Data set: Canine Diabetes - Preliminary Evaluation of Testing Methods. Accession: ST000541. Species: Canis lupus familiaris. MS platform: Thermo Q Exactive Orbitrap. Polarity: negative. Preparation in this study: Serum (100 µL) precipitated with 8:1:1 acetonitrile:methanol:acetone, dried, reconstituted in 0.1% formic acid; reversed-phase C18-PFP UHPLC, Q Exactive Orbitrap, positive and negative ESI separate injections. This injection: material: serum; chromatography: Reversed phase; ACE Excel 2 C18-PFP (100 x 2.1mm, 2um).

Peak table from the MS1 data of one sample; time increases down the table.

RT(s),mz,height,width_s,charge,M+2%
568,178.949,1.2e5,140,-,-
569,258.916,7.9e4,89,-,-
570,227.092,2.5e5,3,1,-
570,89.024,2.2e5,215,-,-
570,245.049,1.2e5,5,-,-
570,93.007,9.3e4,3,-,-
571,411.239,1.6e5,2,1,6
571,230.085,1.8e5,2,1,-
571,385.162,4.9e5,2,1,4
571,176.960,7.2e4,141,-,-
572,403.161,3.2e5,2,1,4
573,245.139,1.0e5,2,1,-
573,245.012,1.6e5,4,1,-
573,335.023,8.5e4,4,1,-
574,96.969,3.5e5,37,-,-
575,199.097,5.9e5,5,-,-
575,221.079,7.2e4,5,1,-
575,243.124,1.2e5,2,1,-
575,512.268,1.1e5,3,1,-
575,249.985,2.3e5,5,-,-
575,225.077,1.3e5,2,1,-
576,87.008,3.4e5,212,-,-
576,387.166,7.7e4,2,1,-
577,200.101,7.4e4,2,1,-
577,409.223,7.1e4,2,1,-
578,88.988,2.3e5,1,-,-
578,227.002,3.8e5,6,-,-
578,343.212,1.2e5,3,1,-
579,249.032,1.6e5,7,1,-
579,179.071,1.2e5,3,1,-
581,180.900,1.1e5,140,-,-
581,411.203,8.2e4,2,2,-
582,159.103,6.6e5,2,1,-
582,237.113,1.5e5,3,1,-
582,167.129,1.3e5,2,-,-
582,227.090,8.1e4,2,1,-
582,223.007,1.3e5,5,1,-
583,189.113,9.7e4,14,-,-
583,422.139,9.5e4,2,1,-
583,310.931,1.3e5,36,-,-
583,171.103,1.0e5,15,-,-
584,270.117,1.3e5,2,1,-
586,313.036,1.7e5,5,1,5
586,197.963,9.4e4,30,-,-
586,362.088,1.2e5,2,1,-
589,129.976,1.5e5,30,-,-
589,245.139,7.8e4,2,-,-
589,119.947,1.2e5,29,-,-
589,146.966,8.8e4,27,-,-
590,106.041,5.9e5,1,1,-
590,109.041,1.5e5,1,-,-
590,122.036,1.1e5,1,-,-
590,136.052,7.4e4,1,-,-
590,107.036,6.9e4,1,-,-
590,243.033,1.5e5,4,-,-
590,170.944,8.3e4,33,-,-
590,303.145,8.2e4,2,1,-
591,223.095,1.5e5,2,1,-
591,343.085,9.0e4,5,1,-
591,92.928,7.0e4,20,-,-
593,343.212,1.7e5,2,-,-
593,475.195,1.9e5,2,1,5
593,424.198,1.1e5,2,1,-
593,397.178,5.2e5,2,1,30
593,214.145,1.5e5,2,1,-
594,297.049,1.4e5,2,1,-
594,185.072,1.1e5,2,1,-
594,211.097,8.9e4,2,1,-
595,151.040,8.4e4,3,-,-
595,207.070,1.3e5,5,1,6
596,192.928,8.6e4,35,-,-
596,235.095,2.6e5,2,1,-
597,146.923,9.0e4,34,-,-
598,88.988,4.3e5,1,-,-
598,106.041,4.1e5,1,1,-
598,277.024,1.3e5,2,1,-
598,88.004,1.1e5,33,-,-
598,336.657,8.5e4,7,-,-
598,347.125,3.1e5,3,-,-
598,209.037,2.8e5,3,1,-
598,226.027,2.0e5,3,-,-
598,241.108,1.3e5,2,1,-
598,305.088,1.2e5,2,1,-
598,199.097,9.5e4,2,1,-
598,178.051,1.6e5,2,-,-
598,290.994,7.6e4,3,1,-
599,92.025,1.7e5,1,-,-
599,140.043,4.0e5,2,-,-
599,239.090,1.7e5,2,1,-
599,179.056,5.5e5,1,1,-
599,225.061,2.7e5,1,-,-
599,582.271,9.2e4,2,1,-
599,143.049,8.8e4,3,-,-
599,225.022,8.7e4,6,-,-
599,113.024,7.6e4,12,-,-
599,119.035,7.4e4,1,-,-
599,106.041,4.4e5,1,-,-
599,262.018,8.8e4,3,-,-
600,214.145,4.1e5,2,1,-
600,271.154,1.1e5,2,-,-
600,255.160,1.2e5,2,-,-
600,88.988,3.1e5,1,-,-
600,109.041,1.5e5,2,-,-
600,526.116,1.2e5,2,1,-
600,130.041,8.2e4,1,-,-
600,405.992,4.5e5,2,1,-
600,378.095,3.3e5,2,1,-
600,886.335,3.0e5,2,1,-
600,645.198,2.9e5,2,1,-
600,817.393,9.2e4,2,-,-
600,245.056,7.7e4,1,-,-
600,599.201,7.4e4,1,-,-
600,365.096,2.3e5,3,1,-
600,651.214,1.6e5,2,-,-
600,376.107,1.3e5,3,-,-
600,93.007,1.1e5,66,-,-
600,134.061,1.1e5,2,-,-
600,400.077,9.1e4,3,-,-
600,713.185,8.3e4,2,-,-
600,155.071,7.1e4,4,-,-
601,326.125,4.5e5,2,1,-
601,107.050,4.1e5,2,1,-
601,222.113,3.6e5,2,-,-
601,880.319,2.3e5,2,1,-
601,206.354,1.4e5,2,-,-
601,211.097,1.3e5,4,-,-
601,651.141,1.2e5,2,1,27
601,280.609,1.1e5,2,-,-
601,279.623,9.1e4,2,-,-
601,213.113,6.4e5,2,1,-
601,164.836,2.8e5,2,-,-
601,407.988,2.6e5,2,1,-
601,193.090,1.3e5,4,-,-
601,205.733,1.0e5,2,-,-
601,364.163,8.9e4,3,-,-
601,228.160,3.0e5,2,1,-
601,426.049,1.7e5,3,-,-
601,416.094,4.4e5,4,1,-
601,88.988,2.8e5,1,-,-
601,478.064,1.4e5,4,1,-
601,367.213,1.1e5,2,1,-
601,400.048,8.2e4,3,-,-
602,173.118,4.9e5,3,1,-
602,88.988,3.9e5,1,-,-
602,239.092,3.7e5,2,1,-
602,241.017,1.9e5,4,-,-
602,239.002,1.5e5,4,1,-
602,122.036,1.1e5,1,-,-
602,107.036,1.1e5,2,-,-
602,152.072,9.3e4,2,-,-
603,232.101,3.3e5,2,1,5
604,88.988,3.5e5,2,-,-
604,347.244,2.5e5,2,1,-
604,107.036,1.0e5,2,-,-
604,122.036,9.7e4,2,-,-
605,405.192,3.0e5,2,1,4
605,395.163,2.3e5,2,1,31
605,473.179,8.6e4,2,1,-
605,166.924,1.7e5,83,-,-
605,357.101,1.2e5,4,-,-
605,310.931,1.2e5,51,-,-
605,253.018,5.3e5,6,1,4
605,415.197,1.4e5,2,1,-
606,88.988,4.2e5,1,1,-
606,107.025,8.0e4,3,-,-
606,122.036,1.5e5,1,-,-
606,107.036,1.5e5,1,-,-
606,276.127,1.4e5,4,1,-
606,163.063,9.0e4,1,-,-
606,213.113,1.7e5,3,1,-
606,257.139,1.6e5,3,1,-
607,180.973,3.8e5,83,-,-
607,164.957,9.2e4,83,-,-
608,209.118,7.7e4,2,-,-
608,244.995,1.9e5,4,1,9
608,485.178,1.0e5,2,1,-
608,242.943,5.3e5,83,-,-
608,304.914,1.2e5,51,1,-
608,309.101,8.6e4,5,1,-
609,143.035,8.2e4,4,-,-
609,293.116,7.5e4,4,1,5
609,305.161,6.9e4,2,1,-
611,163.113,1.2e5,2,1,-
611,231.100,8.6e4,2,1,-
613,232.915,9.5e4,50,-,-
614,347.244,1.9e5,2,1,-
614,272.150,6.9e4,2,-,-
615,159.103,2.2e5,4,1,-
615,275.023,6.9e4,5,-,-
616,187.098,8.2e4,4,-,-
617,138.020,2.8e5,4,1,-
617,259.028,9.2e4,5,1,-
618,213.113,2.1e5,3,1,-
618,319.130,2.0e5,2,1,-
618,164.927,5.2e5,83,-,-
619,185.118,9.0e4,2,-,-
619,244.995,7.1e4,5,1,-
619,271.155,7.3e4,2,1,-
620,178.949,1.1e5,84,-,-
620,225.113,4.9e5,2,1,-
